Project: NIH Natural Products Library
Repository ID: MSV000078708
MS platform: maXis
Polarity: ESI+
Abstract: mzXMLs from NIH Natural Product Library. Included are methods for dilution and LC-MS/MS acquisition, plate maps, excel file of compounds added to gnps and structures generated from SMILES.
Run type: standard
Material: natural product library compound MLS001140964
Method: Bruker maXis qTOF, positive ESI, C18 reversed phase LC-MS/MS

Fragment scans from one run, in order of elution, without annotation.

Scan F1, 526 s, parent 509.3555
strong (>30%): 128.164 131.085 144.076 155.064 162.992 174.932 181.047 216.922 256.279 263.166 270.032 300.994 308.104 311.211 323.098 354.912 371.158 372.166 397.728 398.241 429.295 469.322 470.322 491.185 505.290 506.275 507.321 507.350 507.475
medium (5-30%): 151.121 252.827 472.418 506.336

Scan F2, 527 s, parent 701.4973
strong (>30%): 158.965 226.952 434.292 459.318 460.329 701.507
medium (5-30%): 97.064 103.860 129.065 159.977 184.891 200.157 218.928 219.141 229.218 266.002 268.135 302.069 304.155 313.190 323.159 325.202 417.196 420.863 431.271 445.331 448.386 516.414 574.416 589.380 599.373 620.408 630.547 640.935 683.548 699.515

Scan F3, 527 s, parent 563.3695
strong (>30%): 561.396 563.374
medium (5-30%): 123.083 134.997 150.872 167.034 173.841 175.910 184.889 188.077 189.058 189.094 209.122 223.095 226.961 252.888 259.142 282.276 282.309 309.030 315.071 319.189 343.174 356.733 357.147 358.140 414.655 427.207 429.856 462.392 480.337 495.145 499.348 505.348 560.308 561.491

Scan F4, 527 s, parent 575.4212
strong (>30%): 351.178 463.304 464.303
medium (5-30%): 128.122 130.933 132.995 155.064 158.967 184.891 196.109 208.171 216.936 230.900 234.071 234.117 239.056 243.820 243.948 254.158 304.978 325.902 343.978 352.188 356.974 371.162 407.496 413.351 419.341 420.185 462.333 465.324 474.193 505.312 573.334 573.375 573.431

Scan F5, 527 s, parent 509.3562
strong (>30%): 132.988 158.962 170.112 187.106 224.151 226.892 261.132 341.171 371.158 381.796 408.791 421.218 435.021 461.349 465.329 469.336 492.500 506.275 506.817 507.274 507.327 509.364
medium (5-30%): 106.066 129.991 222.976 280.980 293.773 369.200 371.211 443.313 460.323 470.335 474.731 492.262 506.342

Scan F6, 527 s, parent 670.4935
strong (>30%): 283.268 311.296 335.132 446.257 558.385 559.382 668.623
medium (5-30%): 109.103 122.096 129.984 136.828 171.136 197.978 203.102 216.928 239.899 243.106 244.103 284.280 312.289 313.303 334.136 343.128 371.153 385.386 399.198 447.198 447.240 515.253 549.268 556.635 560.398 595.101 624.947 634.416 667.450

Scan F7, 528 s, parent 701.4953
strong (>30%): 158.961 226.953 286.154
medium (5-30%): 125.834 149.095 174.093 176.113 186.100 190.113 228.156 250.967 256.134 265.974 275.127 290.144 315.923 320.161 320.873 321.651 322.170 325.212 327.265 352.909 359.143 430.298 434.302 458.140 460.264 460.317 529.353 546.408 589.388 648.302 698.616 699.456 699.554

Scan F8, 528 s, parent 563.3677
strong (>30%): 149.163 158.965 177.047 177.116 189.159 208.987 215.111 226.954 227.024 240.973 259.001 279.011 280.040 281.300 282.275 282.322 308.174 309.881 310.302 311.179 331.201 339.152 418.478 433.305 448.407 463.236 513.542 523.412 528.410 560.504 560.598 561.404 561.477 561.680
medium (5-30%): 320.139 491.450

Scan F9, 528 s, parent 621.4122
strong (>30%): 117.090 119.090 129.989 139.074 147.075 149.097 226.961 238.117 243.948 247.132 317.212 334.276 371.157 383.271 391.320 486.389 499.388 512.248 519.263 553.386 594.742 618.308 618.417 619.343 619.416 619.495
medium (5-30%): 107.969 148.032 158.969 195.110 233.076 241.965 282.286 340.362 423.275 575.285

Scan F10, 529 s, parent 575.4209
strong (>30%): 463.305 575.429
medium (5-30%): 351.181 352.190 464.312 465.305 573.397
weak (<5%): 158.963 164.916 165.161 175.032 181.052 221.045 226.950 294.688 330.289 334.156 353.167 364.196 371.174 372.177 380.017 451.243 463.410 464.385 473.323 495.154 508.283 508.328 540.835 553.372 555.007 563.630 573.437 573.493 573.535

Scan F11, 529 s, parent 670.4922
strong (>30%): 226.951 265.961 283.264 284.269 311.295 312.308 334.133 336.942 446.253 558.380 559.385
medium (5-30%): 129.986 153.085 158.967 170.855 175.959 214.172 223.047 244.938 273.145 281.056 283.045 309.153 320.346 362.936 369.376 371.207 374.974 437.017 447.252 460.281 578.866 668.625 668.747 668.788 668.941

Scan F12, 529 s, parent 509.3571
strong (>30%): 134.092 141.150 154.970 178.007 197.027 210.094 224.127 283.856 289.064 305.183 322.258 330.181 335.227 341.193 361.323 371.156 390.179 396.301 398.233 408.783 411.169 421.243 429.344 469.338 494.273 506.400 507.333 507.417 509.363
medium (5-30%): 269.036 342.242 397.220 438.207 465.368 506.334 506.353

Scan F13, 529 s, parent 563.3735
strong (>30%): 219.138 226.950 282.288 392.842 559.400 561.394
medium (5-30%): 107.973 123.103 143.067 158.965 173.076 182.894 184.878 210.960 218.920 227.222 291.876 341.105 348.184 386.188 447.286 460.029 487.004 493.292 494.411 524.866 550.473 560.309 560.455 560.521

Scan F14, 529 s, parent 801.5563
strong (>30%): 158.966 175.952 179.969 226.950 243.939 273.086 301.205 311.920 335.220 336.832 362.927 373.339 553.835 566.895 574.503 576.436 737.495 797.676
medium (5-30%): 242.929 293.165 312.008 324.904 358.144 410.209 492.006 506.217 523.276 565.389 584.877 616.365 617.071 617.343 687.411 693.376 703.538 752.442

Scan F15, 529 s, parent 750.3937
strong (>30%): 709.381 710.384 711.373 712.387
medium (5-30%): 106.954 129.983 135.005 143.839 150.056 165.167 211.131 216.926 219.099 226.953 265.963 268.122 295.105 351.117 391.104 416.107 423.312 432.137 441.287 489.189 513.096 524.251 549.367 554.407 648.592 663.446 685.595 694.350 695.371 713.971 714.902 748.552

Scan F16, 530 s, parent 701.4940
strong (>30%): 158.965 226.955 701.502
medium (5-30%): 158.884 176.113 184.889 200.949 216.925 220.135 245.121 250.157 273.059 276.161 313.309 319.128 322.178 333.142 358.182 362.941 371.173 372.162 375.200 385.277 388.283 404.245 407.229 434.292 443.242 477.241 500.353 525.445 546.618 547.423 633.460 663.390 698.653

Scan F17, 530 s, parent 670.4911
strong (>30%): 158.965 283.268 311.293 334.129 446.252 447.263 558.379 559.377
medium (5-30%): 95.084 108.103 123.945 128.955 129.991 135.089 175.960 228.992 244.980 265.962 275.168 294.937 298.919 310.287 312.291 316.127 319.288 328.934 334.815 335.123 348.094 384.382 419.108 428.268 450.051 540.603 667.422 667.475

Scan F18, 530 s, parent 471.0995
strong (>30%): 116.054 172.115
medium (5-30%): 98.110 117.053 118.052 130.007 153.053 158.974 171.005 171.858 173.122 174.107 184.894 190.986 197.094 204.096 210.073 213.997 220.226 234.031 265.969 270.019 271.033 329.182 330.224 341.281 356.331 357.225 363.281 371.160 401.137 429.299 468.132 469.263 469.336 469.390

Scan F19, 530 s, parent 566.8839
strong (>30%): 158.964 181.052 395.192 563.373 564.389 564.614
medium (5-30%): 107.052 133.089 162.048 184.886 189.017 224.130 232.132 244.984 251.175 265.956 273.915 277.189 282.302 283.273 360.184 362.936 365.823 366.905 369.207 371.162 385.249 389.244 413.310 477.275 485.283 550.556 563.327 564.537 564.580 565.335

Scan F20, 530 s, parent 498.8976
strong (>30%): 158.965 182.898 190.102 191.152 193.971 213.013 220.063 226.955 235.052 245.142 255.060 261.064 300.186 300.904 309.149 322.129 334.109 342.274 390.178 395.227 429.307 437.919
medium (5-30%): 151.116 159.886 184.891 194.879 255.232 278.074 288.164 358.110 417.350 455.295 488.973 493.702 496.359

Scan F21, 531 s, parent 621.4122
strong (>30%): 158.963 618.467 619.400 621.419
medium (5-30%): 107.967 149.092 155.125 177.964 217.103 222.937 226.951 239.091 242.947 282.008 295.272 310.315 323.173 333.959 340.392 341.060 385.167 397.093 418.078 422.243 430.277 480.337 486.366 487.346 511.617 523.293 530.667 533.638 537.747 618.376 618.629 618.936

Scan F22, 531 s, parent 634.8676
strong (>30%): 107.969 115.042 156.166 158.965 226.952 265.958 310.305 372.342 509.328 564.414 633.335
medium (5-30%): 145.981 271.148 282.282 298.310 311.298 313.127 354.200 385.264 389.306 403.229 418.070 455.217 474.314 475.303 484.135 551.280 632.287 632.443 632.918 633.148

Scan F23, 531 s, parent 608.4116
strong (>30%): 129.987 130.023 130.982 148.968 157.027 184.893 200.830 226.951 265.961 268.960 277.175 282.278 283.269 301.025 310.319 317.055 375.184 443.362 443.442 450.798 457.342 500.224 527.037 557.874 565.272 566.247 574.305 576.358 604.889 605.423 605.434 605.570 605.942 606.349 606.433 606.506

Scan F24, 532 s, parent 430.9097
strong (>30%): 158.962 158.981 168.183 226.953 311.296 429.316
medium (5-30%): 111.043 129.982 179.092 192.105 203.048 204.261 226.987 252.874 260.126 285.098 294.175 300.207 310.287 312.301 314.233 355.189 371.244 387.258 417.240 428.350

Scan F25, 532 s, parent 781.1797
strong (>30%): 329.250 781.179
medium (5-30%): 129.985 149.048 150.097 158.965 169.193 185.156 197.080 216.924 225.978 226.950 255.938 265.967 298.922 302.072 310.000 317.122 349.845 359.991 376.833 386.300 441.278 495.273 531.391 546.295 552.345 575.415 628.469 649.503 666.174 686.463 698.420 728.046 742.661 778.571

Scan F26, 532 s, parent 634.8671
strong (>30%): 158.966 226.952
medium (5-30%): 120.979 125.140 184.894 211.014 216.930 227.958 242.963 266.959 276.937 283.267 284.281 295.091 309.282 311.296 313.137 363.153 367.202 377.266 388.149 388.321 409.148 426.844 433.188 492.005 513.365 517.427 533.077 565.392 584.880 600.404 611.466 631.351 631.916 632.572

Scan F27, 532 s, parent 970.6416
strong (>30%): 129.987 150.981 158.962 172.116 216.933 226.955 227.203 243.940 246.853 265.965 281.169 286.110 290.147 294.353 309.168 320.880 335.212 352.890 362.922 363.159 391.176 418.186 430.915 463.355 514.254 546.142 670.515 691.882 716.801 739.481 798.484 811.434 910.666 910.814 912.655 970.648

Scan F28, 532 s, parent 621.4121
strong (>30%): 265.959 619.443 621.415
medium (5-30%): 128.954 129.982 148.881 220.146 233.155 239.023 240.960 246.994 294.940 297.283 309.334 311.291 334.891 335.237 340.368 352.890 425.340 473.841 484.034 503.184 511.801 516.241 517.309 560.307 563.355 617.431 618.361 618.436 618.479 618.901 619.347 619.405 619.613

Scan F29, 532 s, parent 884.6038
strong (>30%): 106.955 150.085 165.056 225.159 226.956 234.037 255.130 256.161 265.964 284.161 300.164 301.221 310.134 336.222 340.263 341.053 349.228 362.933 373.237 374.167 375.162 402.154 456.326 509.278 535.409 543.939 544.808 551.186 600.354 608.433 712.464 772.495 797.643 824.591 825.591 882.617

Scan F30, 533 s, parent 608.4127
strong (>30%): 608.420
medium (5-30%): 129.989 317.053 319.034 605.431
weak (<5%): 106.875 174.124 176.057 191.143 200.977 222.084 234.141 237.113 237.171 267.005 268.011 281.062 284.275 299.111 300.024 301.021 303.045 305.169 311.303 315.057 335.071 419.010 467.184 485.765 530.694 533.885 596.334 606.410 606.471 606.525 606.900

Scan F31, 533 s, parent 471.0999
strong (>30%): 172.115
medium (5-30%): 98.043 116.054 117.053 119.886 128.142 128.160 128.947 129.149 135.004 148.027 162.053 172.079 173.121 175.116 184.888 190.066 201.867 209.914 213.005 225.885 234.058 264.164 286.117 288.035 311.298 314.074 329.173 337.142 390.395 395.163 422.206 423.438 469.336 469.384 471.094

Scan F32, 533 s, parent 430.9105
strong (>30%): 158.965 311.295 429.319
medium (5-30%): 153.134 226.026 227.954 266.891 283.252 312.285 313.299 319.217 324.168 329.121 341.185 364.172 365.107 368.248 375.243 377.069 387.204 396.169 398.180 399.221 428.284 428.324 429.232

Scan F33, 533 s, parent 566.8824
strong (>30%): 122.102 156.955 156.985 158.963 204.972 226.950 267.142 282.038 297.272 373.153 392.158 430.251 434.249 437.157 454.313 498.285 511.243 538.365 540.857 544.394 563.385 564.383 564.919 565.307 565.361
medium (5-30%): 159.972 243.938 360.989 470.364 528.336 564.612 564.962 565.354

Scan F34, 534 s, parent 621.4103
strong (>30%): 216.928 619.451 621.417
medium (5-30%): 109.047 129.988 131.092 191.135 217.109 237.119 240.956 242.969 247.977 283.255 286.009 298.908 310.315 311.292 316.057 333.065 335.064 358.377 397.089 443.299 444.310 447.875 482.021 491.316 513.265 523.204 523.252 531.368 560.444 573.056 602.786 618.900 619.609

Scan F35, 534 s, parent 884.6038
strong (>30%): 824.606 884.609
medium (5-30%): 122.091 158.969 165.059 207.066 215.105 226.951 243.942 256.172 259.914 262.778 268.973 273.161 276.285 282.158 300.176 302.176 328.150 330.169 346.166 351.157 375.182 392.178 399.866 473.092 475.094 488.268 547.966 600.349 711.753 712.477 713.475 714.480 773.506 881.619

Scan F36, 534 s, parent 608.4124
strong (>30%): 608.421
medium (5-30%): 283.267 301.024 315.052 317.059 336.080 605.425
weak (<5%): 103.984 112.949 123.105 129.986 136.944 149.043 156.985 158.969 167.059 176.034 216.174 219.092 226.947 265.955 266.995 268.973 273.071 281.052 289.104 299.026 333.064 335.069 355.069 522.216 568.862 579.842 593.504 606.216 606.417

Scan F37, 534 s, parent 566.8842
strong (>30%): 128.142 137.105 158.962 226.950 243.161 299.345 315.887 318.801 484.511 502.849 532.870 563.270 563.766 564.002 564.385 565.366
medium (5-30%): 129.991 138.130 174.947 193.077 194.893 227.206 230.998 248.137 287.121 293.864 296.998 311.301 311.333 321.236 337.080 397.843 428.136 429.290 563.372 563.411

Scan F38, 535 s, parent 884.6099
strong (>30%): 158.967 226.954 284.159 328.163 712.468 712.484 884.615
medium (5-30%): 153.102 192.072 208.064 245.950 255.152 296.316 298.121 300.150 302.342 310.149 329.167 330.165 350.941 353.810 373.158 374.159 392.872 439.194 449.312 529.182 591.546 600.334 639.428 747.643 772.501 824.579 826.576 826.619 881.629

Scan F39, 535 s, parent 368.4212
strong (>30%): 98.985 135.122 139.988 199.963 280.289 282.268 283.132 284.291 285.306 301.204 324.311 324.340 325.312 327.380 338.184 366.375

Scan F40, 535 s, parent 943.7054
strong (>30%): 226.953 939.620 943.711
medium (5-30%): 160.965 200.938 227.074 243.888 259.914 265.958 266.157 283.165 299.983 301.197 304.978 331.127 335.110 348.091 362.200 373.961 379.931 387.161 391.263 397.228 401.950 402.202 430.933 451.221 452.236 471.189 538.383 631.646 701.450 720.487 831.576 832.608 941.684
